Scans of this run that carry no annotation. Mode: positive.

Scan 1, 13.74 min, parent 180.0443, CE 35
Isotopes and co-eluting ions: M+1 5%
116.988:5 134.999:90 153.009:100 158.015:32 176.025:51

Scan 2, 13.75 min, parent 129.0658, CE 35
83.092:100 98.964:97

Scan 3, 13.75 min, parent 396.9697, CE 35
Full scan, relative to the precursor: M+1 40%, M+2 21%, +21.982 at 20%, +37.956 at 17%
177.991:29 192.990:66 211.000:50 216.005:100 234.016:53 239.021:51 294.246:25 294.814:27 326.886:31 370.898:75

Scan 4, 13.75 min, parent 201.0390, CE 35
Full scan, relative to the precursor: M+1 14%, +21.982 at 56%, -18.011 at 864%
136.959:26 136.996:61 139.015:19 154.969:67 155.007:58 160.012:54 172.973:18 172.980:29 178.023:100 195.988:23

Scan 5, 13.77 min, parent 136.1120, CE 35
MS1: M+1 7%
121.089:2 136.112:100

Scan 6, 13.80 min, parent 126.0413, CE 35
85.051:34 92.106:13 101.025:71 102.022:99 103.026:89 109.005:72 119.036:48 120.033:100 121.015:67 121.036:51

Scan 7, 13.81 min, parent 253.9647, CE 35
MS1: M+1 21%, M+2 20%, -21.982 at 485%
94.897:3 118.074:4 177.844:3 212.938:85 219.843:14 230.949:100 248.947:58 253.965:20

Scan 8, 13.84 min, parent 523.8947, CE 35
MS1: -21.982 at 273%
59.089:7 72.953:10 171.182:8 214.258:100 250.213:7 272.961:42 395.726:8 401.447:9 459.673:8

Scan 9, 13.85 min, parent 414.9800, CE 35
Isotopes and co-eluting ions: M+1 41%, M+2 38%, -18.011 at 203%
72.922:33 119.086:85 167.893:34 251.980:100 254.974:36 272.085:35 274.997:39 292.958:34 302.000:38 384.778:34

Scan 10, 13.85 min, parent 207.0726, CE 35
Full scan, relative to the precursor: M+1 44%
76.020:16 100.025:48 118.035:29 143.030:100 151.945:15 161.041:33 166.046:17 180.960:20 198.971:33

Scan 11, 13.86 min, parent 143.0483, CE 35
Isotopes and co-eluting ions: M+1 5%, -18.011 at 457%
52.978:16 60.951:23 60.958:23 73.958:13 100.113:26 102.023:14 118.035:14 119.988:26 120.024:18 137.998:100

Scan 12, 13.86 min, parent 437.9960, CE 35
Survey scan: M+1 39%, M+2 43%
50.967:14 218.977:58 251.980:26 260.749:15 274.959:100 274.996:15 301.995:18 308.752:18 366.221:14 367.428:16

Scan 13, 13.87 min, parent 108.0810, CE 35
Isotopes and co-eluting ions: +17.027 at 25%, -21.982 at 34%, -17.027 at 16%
66.896:2 67.055:2 69.956:2 72.928:2 72.948:2 72.960:2 96.983:2 108.081:100

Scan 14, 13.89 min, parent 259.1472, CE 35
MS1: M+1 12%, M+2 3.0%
82.975:8 194.951:12 199.255:8 209.968:17 212.963:20 212.976:100 217.159:10 220.890:25 235.992:73 253.979:11

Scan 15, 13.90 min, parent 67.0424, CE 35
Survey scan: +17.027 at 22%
55.255:69 57.517:79 59.492:85 63.699:89 64.324:86 67.042:100

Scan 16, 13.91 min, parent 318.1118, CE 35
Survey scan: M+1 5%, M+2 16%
230.033:15 248.043:45 254.033:23 270.064:21 272.044:17 272.080:16 288.075:18 290.090:77 295.096:67 313.106:100

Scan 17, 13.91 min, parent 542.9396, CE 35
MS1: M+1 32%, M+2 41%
159.168:56 250.979:82 256.084:51 273.996:64 291.960:100 292.914:53 441.806:54 446.887:56 524.929:70 536.375:60

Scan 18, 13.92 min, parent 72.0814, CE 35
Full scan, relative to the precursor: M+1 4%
55.055:18 56.050:1 57.058:7 72.081:100

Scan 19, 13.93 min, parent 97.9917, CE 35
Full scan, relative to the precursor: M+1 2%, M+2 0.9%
56.966:100

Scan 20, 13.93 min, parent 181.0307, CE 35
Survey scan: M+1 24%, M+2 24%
116.988:6 134.999:91 153.009:100 158.015:34 176.025:48

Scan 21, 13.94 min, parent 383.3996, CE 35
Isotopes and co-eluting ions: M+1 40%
193.133:31 226.977:26 248.947:28 266.957:100 267.958:21 282.934:32 289.927:25 290.924:29 308.935:54 376.114:20

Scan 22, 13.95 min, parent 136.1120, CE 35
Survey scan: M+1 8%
121.089:2 136.112:100

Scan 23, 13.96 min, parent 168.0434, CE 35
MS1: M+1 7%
84.012:6 102.022:87 120.033:70 122.012:30 125.038:7 140.022:16 145.028:100 163.020:10 163.038:31 168.044:13

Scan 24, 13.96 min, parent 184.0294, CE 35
86.097:81 117.051:17 125.000:47 136.996:26 137.998:100 155.007:38 156.008:97 161.013:31 161.041:23 179.024:43

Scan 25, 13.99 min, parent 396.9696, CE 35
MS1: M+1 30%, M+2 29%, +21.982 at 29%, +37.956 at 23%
57.013:24 192.990:100 211.000:60 216.006:90 234.016:85 239.021:28 274.959:36 326.887:32 329.907:33 339.797:26

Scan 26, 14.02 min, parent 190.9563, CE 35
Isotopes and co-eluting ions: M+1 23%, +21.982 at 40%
67.010:5 75.979:6 108.905:9 112.078:5 116.071:8 117.074:13 141.119:6 145.043:5 159.095:5 190.956:100

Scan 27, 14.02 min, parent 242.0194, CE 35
192.990:8 194.987:17 195.988:100 212.998:18 213.998:89 216.118:20 216.131:12 218.966:40 219.004:45 237.015:25

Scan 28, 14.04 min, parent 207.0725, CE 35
58.905:11 64.023:12 65.988:11 77.939:12 100.025:41 118.035:11 143.030:100 161.041:30 188.833:11 198.971:15

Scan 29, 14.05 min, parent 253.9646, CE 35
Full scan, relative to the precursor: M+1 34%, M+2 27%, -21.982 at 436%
69.941:3 72.976:3 73.012:3 109.112:3 212.938:91 214.243:14 214.256:30 230.949:100 248.947:44 253.965:15

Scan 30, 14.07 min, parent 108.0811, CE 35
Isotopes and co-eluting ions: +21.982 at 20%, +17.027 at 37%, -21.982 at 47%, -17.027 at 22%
53.227:2 54.518:2 54.848:2 59.558:2 64.282:1 69.742:2 78.294:2 78.374:2 96.074:1 108.081:100

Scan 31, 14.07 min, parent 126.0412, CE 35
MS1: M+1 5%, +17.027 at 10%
84.012:20 85.051:23 101.026:94 102.022:86 103.026:63 109.005:40 119.036:58 120.033:99 121.015:91 121.036:100

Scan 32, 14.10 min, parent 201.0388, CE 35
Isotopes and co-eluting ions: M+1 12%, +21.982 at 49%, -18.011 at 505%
136.959:26 136.996:47 154.969:53 155.007:55 160.013:42 172.980:28 177.986:20 178.014:18 178.023:100 195.988:29

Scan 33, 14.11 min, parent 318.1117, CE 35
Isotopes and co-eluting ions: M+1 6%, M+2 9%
214.225:22 248.044:41 254.033:21 270.064:22 272.044:18 288.075:17 290.090:76 295.096:71 313.106:100 318.113:16

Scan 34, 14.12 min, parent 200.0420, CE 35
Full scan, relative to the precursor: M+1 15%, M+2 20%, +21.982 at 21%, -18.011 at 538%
132.966:21 136.000:60 150.976:39 152.974:26 153.010:23 154.010:78 159.016:65 168.987:17 177.026:100 194.986:67

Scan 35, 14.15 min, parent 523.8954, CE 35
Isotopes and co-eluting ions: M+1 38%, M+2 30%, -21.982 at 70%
204.219:31 226.992:34 272.962:100 295.165:38 300.703:32 348.366:32 380.937:35 386.896:51 472.891:31 517.073:36

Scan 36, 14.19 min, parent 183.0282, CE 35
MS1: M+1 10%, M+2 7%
110.072:4 118.986:3 136.000:4 136.996:79 153.009:4 154.010:5 155.007:100 160.012:32 178.023:48 183.028:4

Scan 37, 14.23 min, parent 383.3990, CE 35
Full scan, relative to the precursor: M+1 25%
61.025:20 154.859:20 193.134:30 219.110:69 248.946:41 266.957:100 267.957:30 289.927:32 290.924:37 308.936:32

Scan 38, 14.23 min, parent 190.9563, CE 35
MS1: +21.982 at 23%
75.877:6 84.096:7 99.064:9 108.904:9 117.074:8 190.956:100

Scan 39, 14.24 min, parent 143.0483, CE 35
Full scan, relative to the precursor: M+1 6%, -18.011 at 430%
60.958:29 92.972:17 100.112:32 102.022:35 118.035:29 119.988:27 120.024:43 120.033:23 137.998:100

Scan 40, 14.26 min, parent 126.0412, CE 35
85.051:14 101.025:59 102.022:100 103.026:73 109.005:30 119.036:54 120.033:78 120.981:11 121.015:60 121.036:67

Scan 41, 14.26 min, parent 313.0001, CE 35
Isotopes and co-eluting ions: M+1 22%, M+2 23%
91.055:100 149.024:46 153.009:39 158.015:57 176.026:94 199.042:44 218.033:49 286.907:48 289.940:50 304.917:39

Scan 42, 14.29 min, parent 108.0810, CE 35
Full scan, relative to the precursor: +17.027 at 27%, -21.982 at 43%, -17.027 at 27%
61.892:2 62.123:2 62.228:2 65.668:2 82.490:2 97.335:2 98.422:2 101.454:2 104.476:2 108.081:100

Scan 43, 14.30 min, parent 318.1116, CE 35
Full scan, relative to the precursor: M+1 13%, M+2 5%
248.043:43 254.033:25 270.064:20 272.044:19 272.080:11 288.075:19 290.090:67 295.096:69 313.106:100 318.112:15

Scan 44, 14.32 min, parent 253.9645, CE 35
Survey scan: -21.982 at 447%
61.915:3 116.114:3 198.245:3 199.908:3 212.938:98 230.949:100 248.947:53 253.964:20

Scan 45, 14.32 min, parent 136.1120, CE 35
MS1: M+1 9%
121.089:2 136.112:100

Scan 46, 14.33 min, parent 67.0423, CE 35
50.594:82 51.561:77 59.100:90 61.002:98 62.615:83 65.091:83 67.042:100

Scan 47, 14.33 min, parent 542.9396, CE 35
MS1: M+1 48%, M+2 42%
67.060:40 114.036:40 141.080:38 173.921:41 175.887:39 250.980:100 291.961:60 301.975:84 380.108:43 446.884:50

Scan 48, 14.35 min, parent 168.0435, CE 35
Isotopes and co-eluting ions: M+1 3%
84.012:7 102.022:74 120.033:66 122.012:31 125.038:6 140.022:16 145.028:100 163.020:9 163.038:35 168.044:13

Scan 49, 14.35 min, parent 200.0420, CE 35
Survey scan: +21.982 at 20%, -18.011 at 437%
57.071:14 132.966:13 136.000:54 150.976:31 152.974:26 154.010:66 159.016:46 176.951:23 177.026:100 194.987:72

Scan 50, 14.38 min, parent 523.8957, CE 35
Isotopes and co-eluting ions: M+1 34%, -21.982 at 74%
86.978:30 173.976:30 192.189:30 263.074:32 272.963:100 356.896:36 380.267:40 386.894:31 446.286:37

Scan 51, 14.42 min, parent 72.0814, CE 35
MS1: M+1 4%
55.055:17 56.050:1 57.058:6 72.081:100

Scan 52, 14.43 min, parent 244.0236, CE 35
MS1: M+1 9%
100.025:41 118.035:30 179.981:36 197.992:100 202.997:18 215.957:22 221.008:19 233.967:15 238.935:9 238.973:17

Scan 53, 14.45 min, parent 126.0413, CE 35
84.960:21 85.051:35 101.025:75 102.022:100 103.026:88 109.005:42 119.036:54 120.032:73 121.015:64 121.036:74

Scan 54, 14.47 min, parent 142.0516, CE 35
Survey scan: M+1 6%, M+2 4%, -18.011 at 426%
66.991:17 76.036:15 96.053:32 130.089:17 136.996:100 137.002:20

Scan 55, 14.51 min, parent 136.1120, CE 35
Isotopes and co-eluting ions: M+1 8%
121.089:2 136.112:100

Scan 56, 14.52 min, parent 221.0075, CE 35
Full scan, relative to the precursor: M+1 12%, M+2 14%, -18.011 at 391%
100.025:39 118.035:43 136.045:22 174.939:10 179.981:49 192.949:21 197.992:100 202.997:12 216.002:28 221.007:14

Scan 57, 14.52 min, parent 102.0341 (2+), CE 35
56.966:77 58.066:15 60.958:100 67.511:26 74.061:32 74.097:32 76.516:21 79.019:75 88.024:40 90.526:19

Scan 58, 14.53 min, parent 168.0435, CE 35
84.012:8 102.022:81 120.033:65 122.012:33 125.038:7 140.022:16 143.048:6 145.028:100 163.038:33 168.044:10

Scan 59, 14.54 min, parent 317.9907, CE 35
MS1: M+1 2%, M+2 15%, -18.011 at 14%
248.044:38 254.033:27 268.050:11 270.065:18 272.044:12 272.080:15 288.075:13 290.091:78 295.096:74 313.106:100

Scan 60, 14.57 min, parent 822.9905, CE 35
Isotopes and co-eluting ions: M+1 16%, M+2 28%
133.028:94 230.995:28 248.022:100 345.989:10 363.015:65 478.010:13 593.003:5

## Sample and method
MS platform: Q Exactive
Run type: pooled QC
Method: HILIC positive mode DDA
Run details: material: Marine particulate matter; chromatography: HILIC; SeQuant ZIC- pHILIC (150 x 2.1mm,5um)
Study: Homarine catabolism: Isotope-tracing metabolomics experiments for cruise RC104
